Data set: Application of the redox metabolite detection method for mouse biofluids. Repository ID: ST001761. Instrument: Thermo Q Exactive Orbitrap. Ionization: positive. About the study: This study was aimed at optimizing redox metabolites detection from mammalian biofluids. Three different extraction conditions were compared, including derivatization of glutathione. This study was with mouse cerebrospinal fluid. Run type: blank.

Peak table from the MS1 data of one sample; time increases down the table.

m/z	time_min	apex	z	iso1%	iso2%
151.087	16.76	1.7e4	-	-	-
400.856	16.76	1.7e4	-	-	-
391.960	16.76	1.6e4	-	-	-
112.076	16.79	2.3e4	-	-	-
334.960	16.79	2.2e4	-	-	-
130.123	16.79	1.8e4	-	-	-
141.066	16.79	1.7e4	-	-	-
100.039	16.79	1.7e4	-	-	-
280.175	16.79	1.5e4	-	-	-
250.086	16.81	2.3e4	-	-	-
210.112	16.81	1.9e4	-	-	-
476.321	16.81	1.4e4	-	-	-
256.983	16.84	5.5e4	-	-	-
137.096	16.84	2.2e4	-	-	-
148.025	16.84	2.1e4	-	-	-
124.041	16.84	1.6e4	-	-	-
211.096	16.86	2.3e4	-	-	-
476.198	16.86	2.0e4	-	-	-
275.164	16.86	2.0e4	-	-	-
118.065	16.86	1.9e4	-	-	-
199.133	16.86	1.9e4	-	-	-
200.128	16.86	1.8e4	-	-	-
175.112	16.86	1.7e4	-	-	-
145.134	16.86	1.7e4	-	-	-
201.233	16.89	3.1e4	-	-	-
139.098	16.89	2.0e4	-	-	-
167.118	16.89	2.0e4	-	-	-
189.113	16.89	1.9e4	-	-	-
223.169	16.89	1.9e4	-	-	-
380.241	16.89	1.9e4	-	-	-
344.034	16.89	1.8e4	-	-	-
164.136	16.91	2.6e4	-	-	-
183.169	16.91	2.4e4	-	-	-
200.173	16.91	2.1e4	-	-	-
557.246	16.91	2.0e4	-	-	-
262.144	16.91	1.8e4	-	-	-
164.118	16.91	1.7e4	-	-	-
116.071	16.94	2.3e4	-	-	-
166.086	16.94	1.5e4	-	-	-
100.024	16.96	2.6e4	-	-	-
